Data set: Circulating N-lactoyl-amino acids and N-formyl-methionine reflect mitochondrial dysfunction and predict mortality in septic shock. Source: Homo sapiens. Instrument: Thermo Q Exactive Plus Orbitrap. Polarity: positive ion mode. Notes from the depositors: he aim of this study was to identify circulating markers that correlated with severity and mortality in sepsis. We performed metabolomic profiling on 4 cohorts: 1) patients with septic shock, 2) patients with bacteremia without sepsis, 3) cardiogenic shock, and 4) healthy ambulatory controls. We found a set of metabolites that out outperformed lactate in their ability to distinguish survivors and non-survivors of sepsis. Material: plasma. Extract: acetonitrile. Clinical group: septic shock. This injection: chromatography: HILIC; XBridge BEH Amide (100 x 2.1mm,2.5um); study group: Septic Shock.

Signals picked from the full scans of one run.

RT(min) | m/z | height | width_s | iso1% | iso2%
4.34 | 263.139 | 4.2e5 | 6 | - | -
4.34 | 374.035 | 3.9e5 | 6 | - | -
4.34 | 561.073 | 3.1e5 | 7 | 22 | 41
4.34 | 391.117 | 2.3e5 | 5 | - | -
4.34 | 224.100 | 2.3e5 | 8 | - | -
4.34 | 396.072 | 2.2e5 | 5 | - | -
4.34 | 586.359 | 1.9e5 | 5 | - | -
4.34 | 324.058 | 1.8e5 | 5 | - | -
4.34 | 390.009 | 1.6e5 | 5 | - | -
4.34 | 198.058 | 1.4e5 | 5 | - | -
4.34 | 126.012 | 1.3e5 | 6 | - | -
4.34 | 125.004 | 1.3e5 | 7 | - | -
4.34 | 96.081 | 1.2e5 | 6 | - | -
4.34 | 539.186 | 1.0e5 | 5 | - | -
4.34 | 503.615 | 9.9e4 | 5 | - | -
4.34 | 454.096 | 9.9e4 | 5 | - | -
4.34 | 352.053 | 9.7e4 | 5 | - | -
4.34 | 156.023 | 8.8e4 | 8 | - | -
4.34 | 288.180 | 8.7e4 | 18 | - | -
4.34 | 167.027 | 8.5e4 | 5 | - | -
4.34 | 368.048 | 7.5e4 | 7 | - | -
4.34 | 311.181 | 7.2e4 | 6 | - | -
4.34 | 418.025 | 6.7e4 | 5 | - | -
4.34 | 546.254 | 6.4e4 | 6 | - | -
4.34 | 193.082 | 5.9e4 | 5 | - | -
4.34 | 618.385 | 5.7e4 | 6 | - | -
4.34 | 305.015 | 5.5e4 | 6 | - | -
4.34 | 555.091 | 5.1e4 | 5 | - | -
4.34 | 231.170 | 4.9e4 | 13 | - | -
4.36 | 337.176 | 4.2e5 | 10 | 15 | -
4.36 | 215.064 | 3.2e5 | 7 | - | -
4.36 | 203.116 | 2.4e5 | 8 | - | -
4.36 | 289.060 | 1.7e5 | 4 | - | -
4.36 | 344.137 | 1.7e5 | 7 | - | -
4.36 | 473.064 | 1.7e5 | 6 | - | -
4.36 | 168.077 | 1.2e5 | 12 | - | -
4.36 | 709.119 | 1.1e5 | 5 | - | -
4.36 | 210.021 | 8.2e4 | 6 | - | -
4.36 | 687.136 | 6.6e4 | 5 | - | -
4.36 | 495.045 | 6.1e4 | 5 | - | -
4.38 | 209.102 | 1.2e6 | 5 | 10 | -
4.38 | 268.090 | 1.2e6 | 7 | 8 | -
4.38 | 231.084 | 6.1e5 | 5 | - | -
4.38 | 304.161 | 5.7e5 | 6 | - | -
4.38 | 637.356 | 2.4e5 | 6 | 39 | -
4.38 | 632.400 | 2.2e5 | 6 | 44 | -
4.38 | 258.074 | 2.0e5 | 6 | - | -
4.38 | 124.076 | 1.9e5 | 13 | - | -
4.38 | 615.373 | 1.7e5 | 5 | 30 | -
4.38 | 159.113 | 1.3e5 | 7 | - | -
4.38 | 385.310 | 1.2e5 | 5 | - | -
4.38 | 413.017 | 1.2e5 | 7 | - | -
4.38 | 158.129 | 1.1e5 | 8 | - | -
4.38 | 403.320 | 1.1e5 | 6 | - | -
4.38 | 134.118 | 9.7e4 | 19 | - | -
4.38 | 174.124 | 8.2e4 | 10 | - | -
4.38 | 659.336 | 7.9e4 | 7 | - | -
4.38 | 247.106 | 7.7e4 | 6 | - | -
4.40 | 305.087 | 5.6e5 | 6 | - | -
4.40 | 100.076 | 5.0e5 | 6 | - | -
4.40 | 327.068 | 5.0e5 | 6 | - | -
4.40 | 284.064 | 2.7e5 | 7 | - | -
4.40 | 129.055 | 1.9e5 | 5 | - | -
4.40 | 380.095 | 1.7e5 | 6 | - | -
4.40 | 243.134 | 1.5e5 | 8 | - | -
4.40 | 746.468 | 1.3e5 | 6 | 38 | -
4.40 | 340.196 | 1.2e5 | 5 | - | -
4.40 | 277.089 | 1.1e5 | 7 | - | -
4.40 | 135.044 | 9.7e4 | 7 | - | -
4.42 | 221.092 | 8.1e5 | 7 | - | -
4.42 | 152.071 | 3.7e5 | 7 | - | -
4.42 | 243.074 | 3.2e5 | 6 | - | -
4.42 | 165.014 | 2.8e5 | 10 | - | -
4.42 | 140.037 | 2.4e5 | 5 | - | -
4.42 | 361.246 | 2.0e5 | 10 | 36 | -
4.42 | 321.181 | 1.9e5 | 6 | - | -
4.42 | 228.994 | 1.7e5 | 8 | - | -
4.42 | 436.181 | 1.7e5 | 5 | - | -
4.42 | 489.208 | 1.3e5 | 5 | - | -
4.42 | 279.134 | 1.1e5 | 7 | - | -
4.42 | 349.050 | 9.0e4 | 6 | - | -
4.42 | 769.364 | 9.0e4 | 5 | - | -
4.42 | 162.020 | 8.5e4 | 8 | - | -
4.42 | 194.065 | 7.5e4 | 5 | - | -
4.42 | 172.083 | 6.2e4 | 5 | - | -
4.42 | 677.338 | 5.3e4 | 6 | - | -
4.42 | 771.379 | 5.3e4 | 7 | - | -
4.44 | 176.066 | 1.1e6 | 6 | - | -
4.44 | 80.050 | 5.8e5 | 75 | 6 | 4
4.44 | 205.155 | 4.8e5 | 6 | 10 | -
4.44 | 188.128 | 3.4e5 | 14 | - | -
4.44 | 158.081 | 3.1e5 | 6 | - | -
4.44 | 275.124 | 3.0e5 | 7 | - | -
4.44 | 237.019 | 2.7e5 | 6 | - | -
4.44 | 348.238 | 2.4e5 | 6 | - | -
4.44 | 319.165 | 2.0e5 | 6 | - | -
4.44 | 197.078 | 1.9e5 | 5 | - | -
4.44 | 274.165 | 1.7e5 | 7 | - | -
4.44 | 131.083 | 1.6e5 | 5 | - | -
4.44 | 220.108 | 1.5e5 | 33 | - | -
4.44 | 675.323 | 1.2e5 | 7 | - | -
4.44 | 329.142 | 1.1e5 | 5 | - | -
4.44 | 115.075 | 1.1e5 | 7 | - | -
4.44 | 237.087 | 1.0e5 | 8 | - | -
4.44 | 330.158 | 9.4e4 | 5 | - | -
4.44 | 234.024 | 7.9e4 | 6 | - | -
4.44 | 97.065 | 6.6e4 | 7 | - | -
4.44 | 127.050 | 6.1e4 | 16 | - | -
4.44 | 382.071 | 5.8e4 | 6 | - | -
4.44 | 74.024 | 5.2e4 | 10 | - | -
4.44 | 196.097 | 5.0e4 | 11 | - | -
4.44 | 183.085 | 4.9e4 | 8 | - | -
4.44 | 327.008 | 4.8e4 | 18 | - | -
4.44 | 169.097 | 4.7e4 | 20 | - | -
4.46 | 172.097 | 1.0e6 | 6 | 9 | -
4.46 | 88.076 | 6.1e5 | 11 | - | -
4.46 | 102.091 | 5.0e5 | 12 | - | -
4.46 | 215.103 | 3.4e5 | 6 | - | -
4.46 | 152.068 | 2.9e5 | 5 | - | -
4.46 | 157.072 | 2.1e5 | 5 | - | -
4.46 | 324.080 | 2.1e5 | 6 | - | -
4.46 | 297.106 | 2.0e5 | 6 | - | -
4.46 | 80.948 | 2.0e5 | 12 | - | -
4.46 | 174.050 | 1.9e5 | 5 | - | -
4.46 | 188.176 | 1.8e5 | 36 | - | -
4.46 | 156.065 | 1.7e5 | 5 | - | -
4.46 | 231.134 | 1.6e5 | 5 | - | -
4.46 | 261.144 | 1.3e5 | 5 | - | -
4.46 | 171.113 | 1.3e5 | 8 | - | -
4.46 | 174.076 | 1.3e5 | 6 | - | -
4.46 | 82.065 | 1.2e5 | 7 | - | -
4.46 | 392.095 | 1.1e5 | 5 | - | -
4.46 | 351.176 | 9.2e4 | 5 | - | -
4.46 | 475.247 | 7.7e4 | 5 | - | -
4.46 | 302.098 | 7.3e4 | 5 | - | -
4.46 | 203.081 | 6.7e4 | 8 | - | -
4.46 | 195.028 | 6.6e4 | 7 | - | -
4.48 | 162.112 | 1.2e6 | 6 | 9 | -
4.48 | 122.081 | 9.7e5 | 6 | - | -
4.48 | 129.102 | 5.0e5 | 7 | - | -
4.48 | 353.192 | 4.5e5 | 8 | 18 | -
4.48 | 72.081 | 3.1e5 | 8 | - | -
4.48 | 186.112 | 3.0e5 | 5 | - | -
4.48 | 164.070 | 2.1e5 | 6 | - | -
4.48 | 179.054 | 1.2e5 | 5 | - | -
4.48 | 194.079 | 1.2e5 | 7 | - | -
4.48 | 74.060 | 1.0e5 | 23 | - | -
4.48 | 98.071 | 1.0e5 | 20 | - | -
4.48 | 96.044 | 9.0e4 | 12 | - | -
4.50 | 192.123 | 1.3e6 | 7 | 8 | -
4.50 | 222.097 | 1.0e6 | 10 | 9 | 8
4.50 | 162.076 | 7.3e5 | 6 | - | -
4.50 | 186.076 | 6.0e5 | 10 | 9 | -
4.50 | 138.055 | 4.6e5 | 10 | - | -
4.50 | 206.040 | 4.5e5 | 5 | - | -
4.50 | 199.058 | 3.1e5 | 6 | - | -
4.50 | 126.055 | 2.1e5 | 11 | - | -
4.50 | 120.066 | 1.4e5 | 5 | - | -
4.50 | 346.173 | 1.3e5 | 6 | - | -
4.50 | 74.071 | 9.9e4 | 8 | - | -
4.50 | 277.116 | 9.8e4 | 6 | - | -
4.50 | 98.060 | 9.2e4 | 13 | - | -
4.50 | 321.078 | 8.2e4 | 5 | - | -
4.50 | 302.038 | 7.2e4 | 5 | - | -
4.50 | 151.084 | 6.9e4 | 5 | - | -
4.50 | 73.076 | 6.6e4 | 10 | - | -
4.50 | 117.066 | 5.2e4 | 20 | - | -
4.52 | 128.071 | 1.2e6 | 11 | 6 | -
4.52 | 160.097 | 7.8e5 | 6 | - | -
4.52 | 184.058 | 7.2e5 | 5 | - | -
4.52 | 306.002 | 6.4e5 | 6 | - | -
4.52 | 87.063 | 5.2e5 | 6 | - | -
4.52 | 230.139 | 4.7e5 | 6 | - | -
4.52 | 187.058 | 4.4e5 | 5 | - | -
4.52 | 465.169 | 4.0e5 | 6 | - | -
4.52 | 277.176 | 3.6e5 | 5 | - | -
4.52 | 104.071 | 3.2e5 | 30 | - | -
4.52 | 359.124 | 3.2e5 | 8 | - | -
4.52 | 104.992 | 2.9e5 | 20 | - | -
4.52 | 415.114 | 2.5e5 | 5 | - | -
4.52 | 128.954 | 2.2e5 | 6 | - | -
4.52 | 284.020 | 2.2e5 | 6 | - | -
4.52 | 430.161 | 1.9e5 | 12 | - | -
4.52 | 384.267 | 1.9e5 | 6 | 42 | -
4.52 | 120.102 | 1.7e5 | 6 | - | -
4.52 | 165.058 | 1.2e5 | 5 | - | -
4.52 | 321.976 | 1.1e5 | 5 | - | -
4.52 | 279.031 | 9.8e4 | 6 | - | -
4.52 | 501.198 | 8.7e4 | 11 | - | -
4.52 | 185.128 | 8.5e4 | 10 | - | -
4.52 | 289.071 | 8.1e4 | 8 | - | -
4.52 | 127.087 | 5.9e4 | 8 | - | -
4.52 | 116.082 | 5.7e4 | 21 | - | -
4.52 | 95.060 | 5.0e4 | 8 | - | -
4.54 | 114.055 | 9.9e5 | 6 | - | -
4.54 | 132.066 | 7.4e5 | 5 | - | -
4.54 | 194.022 | 7.3e5 | 5 | - | -
4.54 | 162.014 | 6.2e5 | 5 | - | -
4.54 | 85.028 | 4.4e5 | 6 | - | -
4.54 | 154.047 | 4.4e5 | 5 | - | -
